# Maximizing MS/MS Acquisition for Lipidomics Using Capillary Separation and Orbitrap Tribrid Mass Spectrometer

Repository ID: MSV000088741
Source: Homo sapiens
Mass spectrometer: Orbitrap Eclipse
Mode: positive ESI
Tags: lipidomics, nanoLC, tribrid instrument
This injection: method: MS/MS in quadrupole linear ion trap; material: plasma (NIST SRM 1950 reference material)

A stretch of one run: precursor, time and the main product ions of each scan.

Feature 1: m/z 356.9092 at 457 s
73.009,12 80.951,48 82.944,12 91.058,100 105.006,27 123.049,45 143.015,43 158.997,28
202.039,33 216.093,58 220.922,83 230.957,17 240.832,22 250.129,32 270.837,11 286.957,13
288.902,28 298.986,22

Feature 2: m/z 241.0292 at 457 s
56.970,14 81.058,19 95.078,16 99.058,14 100.976,29 113.979,22 123.095,19 126.047,41
128.139,19 157.894,95 159.964,41 164.071,16 168.063,80 175.816,45 214.003,37 215.994,100
223.910,25 233.941,12

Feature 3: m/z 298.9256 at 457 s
56.981,9 64.924,12 80.921,78 82.921,18 90.965,36 104.957,100 123.048,19 135.004,14
162.915,40 172.961,12 210.967,10 213.109,9 222.774,17 231.006,23 240.965,65 257.065,9
281.026,97 283.068,19

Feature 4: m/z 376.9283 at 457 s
83.019,18 90.973,84 105.002,100 123.087,16 134.893,53 158.945,37 172.918,34 191.008,35
193.054,24 196.900,15 203.041,18 240.760,45 241.074,22 249.075,26 280.886,19 298.887,23
308.934,22 319.018,21

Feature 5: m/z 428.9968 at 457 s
73.018,24 91.019,36 98.963,74 104.970,73 134.981,38 159.021,23 166.991,29 172.942,37
208.980,33 224.889,34 234.897,35 240.914,100 249.024,45 292.884,77 311.014,31 341.045,24
359.049,89 371.079,32

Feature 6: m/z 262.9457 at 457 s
64.887,17 80.924,66 82.948,100 85.038,8 91.003,11 99.036,10 107.030,9 123.045,10
135.015,93 144.997,17 148.907,9 161.170,8 163.078,16 203.018,64 205.037,15 221.073,74
227.131,10 245.008,15

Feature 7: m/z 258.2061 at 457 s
57.943,79 81.045,23 84.064,22 84.999,14 86.101,7 99.030,8 101.080,51 102.078,22
118.135,25 123.064,62 126.029,10 140.032,10 145.064,10 158.028,100 168.978,8 200.002,23
201.188,9 240.099,32

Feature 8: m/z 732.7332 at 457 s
80.924,20 198.848,21 206.874,29 208.820,17 216.866,100 218.819,35 226.902,19 233.026,17
256.719,19 266.712,27 276.860,23 344.775,18 402.816,51 412.809,18 414.802,15 440.733,17
460.754,15 470.966,15

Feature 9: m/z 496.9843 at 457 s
81.000,41 82.907,25 90.934,24 104.938,31 135.065,33 173.017,27 175.032,19 198.832,26
226.930,55 232.915,20 234.965,31 241.041,100 292.907,73 302.959,43 371.004,19 378.872,21
380.826,24 429.102,19

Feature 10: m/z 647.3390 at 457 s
80.932,9 123.097,33 135.030,5 158.882,8 167.124,6 176.081,7 216.072,100 248.975,6
393.171,5 398.842,5 403.295,5 409.196,6 433.156,34 433.732,5 449.063,5 515.174,5
600.489,8 611.514,5

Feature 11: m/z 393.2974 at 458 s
80.956,38 84.119,19 99.103,22 101.033,14 102.056,36 122.098,16 123.142,100 143.096,58
184.175,35 199.964,47 202.203,56 209.005,40 210.175,21 215.945,31 246.081,24 281.970,21
324.156,19 376.377,18

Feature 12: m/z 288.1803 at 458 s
71.900,13 74.052,100 80.913,18 85.022,71 100.080,14 108.085,14 113.093,10 123.121,21
135.026,17 144.083,10 147.085,20 156.204,17 160.027,10 161.954,66 176.042,14 201.994,15
220.168,16 270.118,16

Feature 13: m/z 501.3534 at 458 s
81.040,19 102.112,100 123.124,49 134.965,15 184.102,15 200.139,69 202.883,33 249.126,16
255.041,17 257.125,44 355.997,21 369.177,13 401.282,75 415.212,13 432.994,17 443.277,16
471.182,18 483.398,12

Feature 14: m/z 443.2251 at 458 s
80.955,13 82.987,13 91.060,15 102.113,18 123.081,24 133.056,20 148.966,22 167.112,24
170.968,18 191.007,35 217.067,12 221.100,82 239.099,100 249.025,59 284.981,13 299.112,36
355.065,19 385.138,16

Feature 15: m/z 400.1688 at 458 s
80.968,16 88.055,16 101.070,10 102.018,15 123.086,20 135.058,12 143.142,21 163.973,11
184.175,11 196.093,10 203.111,13 221.058,100 226.079,30 247.069,10 258.802,11 263.804,11
269.011,34 352.231,74

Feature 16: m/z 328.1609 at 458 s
57.986,14 81.048,36 84.077,19 99.021,22 102.083,35 123.136,68 134.021,18 143.089,57
144.948,26 184.137,15 202.059,80 209.961,14 216.112,39 221.051,83 225.015,33 227.087,14
228.126,44 239.100,100

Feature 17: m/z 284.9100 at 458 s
62.996,3 80.977,100 84.041,4 90.963,35 99.024,4 123.166,4 148.902,13 158.927,6
202.135,4 216.992,7 268.992,6

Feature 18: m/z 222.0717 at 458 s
73.000,36 74.011,21 80.940,4 91.047,33 92.012,18 96.053,3 100.078,3 166.097,5
202.071,3 203.995,100

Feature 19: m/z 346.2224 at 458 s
80.972,57 83.003,21 90.899,38 102.110,100 103.051,41 123.156,39 124.142,18 143.007,38
158.881,16 202.109,20 206.111,14 224.021,55 230.888,13 246.049,26 247.061,70 287.003,16
289.028,36 328.983,17

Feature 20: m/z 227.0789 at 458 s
54.945,21 73.039,4 90.999,100

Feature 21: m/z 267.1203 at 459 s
56.952,12 80.966,100 82.972,50 89.006,10 90.993,7 99.086,8 121.066,7 123.050,10
133.079,8 140.908,25 149.040,15 165.100,7 188.968,9 199.071,8 207.046,8 209.054,12
225.065,13 249.150,7

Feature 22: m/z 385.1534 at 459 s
80.937,38 90.985,17 123.101,27 135.051,100 142.991,19 149.041,20 191.041,23 221.010,17
222.994,29 225.104,38 227.032,56 241.037,19 245.988,17 250.938,29 255.134,20 270.887,17
301.154,22 329.111,24

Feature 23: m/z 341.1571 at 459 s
73.022,25 80.940,24 91.076,100 99.028,72 104.952,11 122.992,13 160.972,7 164.960,9
192.915,6 204.992,11 209.074,16 222.957,8 224.942,8 244.855,11 272.839,19 282.955,8
323.142,8 324.963,21

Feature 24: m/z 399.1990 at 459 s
56.972,50 71.080,26 80.955,36 83.050,48 85.092,25 110.994,44 123.055,43 129.021,36
134.925,100 193.038,24 199.108,43 203.057,48 212.956,60 263.036,28 272.958,37 330.856,31
338.952,22 340.983,27

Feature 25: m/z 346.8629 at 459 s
81.016,100 82.920,37 90.890,44 102.108,25 103.088,14 105.031,11 123.132,15 124.110,9
142.966,21 158.889,12 210.944,16 221.064,12 224.078,24 230.932,21 247.112,18 278.871,23
288.850,11 289.213,10

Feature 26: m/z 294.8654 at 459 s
64.967,3 73.059,18 81.031,8 84.078,3 90.985,100 102.088,7 123.058,10 143.001,7
158.953,27 202.118,8 216.116,6 225.013,75 227.042,15

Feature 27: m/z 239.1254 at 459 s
56.969,15 70.939,9 73.035,38 81.057,11 83.076,6 89.010,32 91.004,70 95.060,9
104.954,15 109.107,12 111.028,9 123.088,16 133.088,8 163.042,8 164.991,8 181.007,7
210.913,6 221.138,100

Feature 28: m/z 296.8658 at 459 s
64.939,15 72.942,18 75.013,9 79.048,22 80.924,42 82.882,9 90.991,60 92.974,9
132.989,13 160.937,31 170.898,13 223.145,9 225.063,36 226.061,14 227.064,100 228.998,26
281.043,9 283.025,17

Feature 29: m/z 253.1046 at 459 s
56.935,53 80.957,48 83.030,33 94.948,27 99.028,56 108.975,24 116.999,21 121.048,23
123.077,38 135.050,100 141.008,61 164.986,24 179.154,29 195.141,27 197.098,60 206.930,20
221.040,36 235.164,35

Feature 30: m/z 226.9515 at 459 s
54.965,21 72.991,4 83.100,11 91.036,100

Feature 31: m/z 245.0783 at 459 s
54.977,24 64.909,32 80.970,32 82.993,28 84.065,81 85.041,32 99.032,25 102.142,36
126.103,40 144.119,28 145.037,100 161.065,18 163.058,19 184.926,26 201.992,25 203.980,32
216.964,19 227.089,63

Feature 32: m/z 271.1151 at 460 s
56.984,5 80.915,15 82.993,8 90.943,7 102.065,4 104.955,46 117.045,8 123.125,7
134.964,100 144.898,5 165.035,4 197.082,4 201.958,5 203.061,11 212.988,6 220.938,6
228.894,5 242.810,5

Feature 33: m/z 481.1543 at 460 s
80.968,61 82.934,36 90.908,49 135.012,17 142.897,18 158.902,43 164.951,42 208.935,35
217.017,100 218.862,98 226.957,48 230.921,28 249.009,22 276.920,28 345.041,15 354.997,18
364.967,17 412.884,17

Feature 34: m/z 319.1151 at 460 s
64.924,8 80.878,82 83.034,10 91.028,18 98.940,16 120.986,32 123.121,7 134.986,86
138.930,23 143.041,9 144.950,14 183.015,9 190.982,27 203.020,100 225.089,16 250.901,9
258.957,16 260.832,10

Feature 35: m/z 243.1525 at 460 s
56.997,17 58.052,5 62.012,15 67.062,7 81.049,21 84.090,13 85.057,12 95.097,6
102.051,100 103.076,6 116.115,6 123.124,44 128.155,5 143.099,26 145.073,15 193.126,12
202.024,30 213.050,6

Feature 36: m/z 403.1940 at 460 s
81.007,46 90.964,38 99.026,43 123.086,28 149.000,31 166.928,30 197.089,26 217.006,31
221.091,48 222.053,64 224.980,98 226.052,100 239.074,63 240.061,71 255.002,38 295.092,28
296.144,97 300.027,49

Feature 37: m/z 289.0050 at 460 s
64.959,3 80.906,7 87.972,4 91.005,58 99.003,4 104.978,7 148.060,100 166.052,66
168.889,6 220.897,9 229.029,4 271.190,3

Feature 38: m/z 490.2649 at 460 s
81.010,17 91.061,8 98.891,14 102.086,70 123.041,26 133.013,8 145.063,8 160.108,8
175.937,14 184.055,8 188.957,15 202.103,8 246.175,100 285.053,7 349.089,7 354.026,8
390.145,24 402.043,8

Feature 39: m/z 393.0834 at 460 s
80.898,100 82.942,39 90.940,13 140.961,14 148.969,15 189.102,11 198.894,30 206.887,19
209.039,12 216.931,22 218.993,17 256.810,24 266.939,20 272.994,11 324.894,21 334.730,14
342.730,16 375.107,13

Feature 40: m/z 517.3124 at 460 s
102.059,100 123.159,61 137.023,18 184.084,18 197.070,15 200.195,47 221.125,20 224.920,31
239.033,31 255.124,17 256.968,31 302.366,20 313.042,20 328.250,22 329.068,15 384.148,17
385.224,14 449.395,66

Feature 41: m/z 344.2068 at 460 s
80.922,12 86.056,14 87.018,4 88.970,5 91.058,5 102.066,10 123.167,16 143.111,6
144.130,30 149.909,6 158.996,6 159.943,4 163.991,9 203.030,100 216.089,6 225.924,4
244.216,5 327.146,7

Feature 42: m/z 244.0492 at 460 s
54.963,52 57.057,15 69.003,14 83.104,77 84.944,61 87.026,36 102.127,38 103.004,30
104.076,35 111.956,11 123.100,20 144.135,100 159.954,24 164.071,24 170.066,15 175.993,15
202.060,15 225.977,20

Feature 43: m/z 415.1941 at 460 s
73.046,15 81.049,34 82.966,17 90.984,62 119.108,100 123.050,15 142.953,33 158.828,12
209.156,11 211.046,14 218.947,15 220.915,37 227.043,10 278.730,10 279.103,16 288.841,29
296.943,9 344.957,37

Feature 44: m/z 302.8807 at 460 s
80.880,22 82.945,9 90.926,34 98.956,26 102.068,33 103.095,19 123.083,13 166.963,30
175.022,9 184.827,13 188.956,9 207.040,12 234.823,21 242.949,30 244.942,100 262.742,8
274.985,10 285.035,11

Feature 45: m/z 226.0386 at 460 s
55.027,54 56.987,5 62.937,3 68.944,3 79.056,6 81.013,19 95.025,3 99.017,3
104.972,100 116.957,9 137.111,4 147.100,6 209.033,4

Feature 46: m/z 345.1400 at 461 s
80.903,100 82.953,69 90.983,66 102.050,27 123.040,23 140.979,19 148.952,9 158.968,17
188.990,17 203.971,37 209.005,19 217.059,16 218.826,9 221.996,79 224.860,17 226.945,16
284.977,9 287.015,27

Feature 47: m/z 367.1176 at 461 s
80.949,68 84.940,25 90.918,31 104.945,77 134.979,30 162.899,17 187.150,16 191.016,47
203.055,21 226.048,56 230.938,38 240.906,43 243.939,100 249.026,58 270.881,31 299.020,25
306.969,21 309.045,22

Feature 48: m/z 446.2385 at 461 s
72.995,34 91.076,29 99.034,90 102.121,33 123.151,35 148.947,14 167.018,15 167.998,16
202.048,22 203.120,11 222.988,9 225.015,9 226.019,10 246.072,20 341.823,12 342.178,16
358.983,39 360.012,100

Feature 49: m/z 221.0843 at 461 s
68.968,5 73.073,36 75.036,15 80.968,5 91.097,37 91.953,6 92.969,16 97.034,8
105.135,7 107.066,7 121.070,7 123.144,6 149.026,100 163.117,7 164.947,7 177.047,8
205.017,26 209.033,15

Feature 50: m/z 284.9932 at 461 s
80.921,100 84.101,6 87.990,4 90.967,31 99.028,4 123.117,4 148.955,13 158.981,5
216.934,5 224.952,4 227.025,3 242.803,4 268.949,6

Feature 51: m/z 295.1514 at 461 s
57.025,4 72.966,21 80.996,8 85.061,3 91.027,100 102.010,8 123.098,14 143.089,7
145.032,3 158.938,24 202.091,8 216.096,6 225.032,98 227.054,18

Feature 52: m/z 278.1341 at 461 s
57.946,19 81.007,21 84.010,11 98.988,8 114.981,20 137.133,8 141.947,10 159.974,9
161.963,12 171.066,13 202.016,18 204.037,79 206.034,41 209.989,14 216.188,8 221.989,100
236.072,16 258.199,8

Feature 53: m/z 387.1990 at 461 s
80.957,41 91.005,28 102.107,25 123.105,28 135.025,100 143.070,32 166.988,20 183.008,28
191.105,25 223.047,29 225.103,56 226.066,21 226.920,39 227.222,27 238.964,19 241.020,34
250.951,30 255.134,45

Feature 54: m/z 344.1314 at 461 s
80.968,11 86.035,5 89.002,3 90.956,5 102.134,5 123.126,13 133.143,3 143.005,5
144.163,11 149.954,3 158.954,4 164.005,8 202.061,5 203.113,100 216.076,4 220.114,5
225.967,6

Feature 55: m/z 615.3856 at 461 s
82.943,3 102.050,12 158.901,3 184.095,4 200.175,7 202.106,3 216.002,26 216.977,3
246.049,3 256.040,3 298.125,3 314.343,6 371.256,5 401.270,15 475.246,3 515.407,8
547.144,3 615.388,100

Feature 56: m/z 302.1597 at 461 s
57.951,13 61.931,7 80.981,9 84.111,5 86.116,5 99.065,22 102.090,100 123.118,44
128.101,5 145.038,4 162.043,7 176.016,13 202.128,24 213.081,4 215.956,3

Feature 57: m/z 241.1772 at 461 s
57.016,10 58.016,6 80.987,8 86.030,67 101.046,21 114.060,21 123.137,10 126.038,57
157.977,100 159.032,7 159.934,32 167.977,16 175.993,42 214.029,20 215.904,52 216.211,30
223.912,6 233.996,16

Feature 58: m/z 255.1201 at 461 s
54.957,4 56.942,9 68.974,7 71.056,5 80.941,100 83.002,7 95.050,7 97.086,5
99.002,7 122.968,15 128.902,6 135.007,12 138.821,8 141.967,5 149.070,4 158.994,8
194.973,6 237.259,6

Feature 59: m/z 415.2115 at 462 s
73.007,17 80.907,22 90.955,51 119.068,100 123.035,19 143.013,42 158.840,16 209.051,21
210.976,12 220.965,34 230.949,9 255.064,12 278.749,11 279.064,11 289.054,36 295.137,9
345.021,30 346.909,10

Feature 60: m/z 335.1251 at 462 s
80.926,100 82.956,38 84.069,7 90.967,28 101.985,9 140.923,19 149.020,14 198.957,15
202.078,15 214.822,7 217.116,9 218.999,11 266.975,10 275.050,7 276.759,7 277.150,9
285.207,9 317.211,7
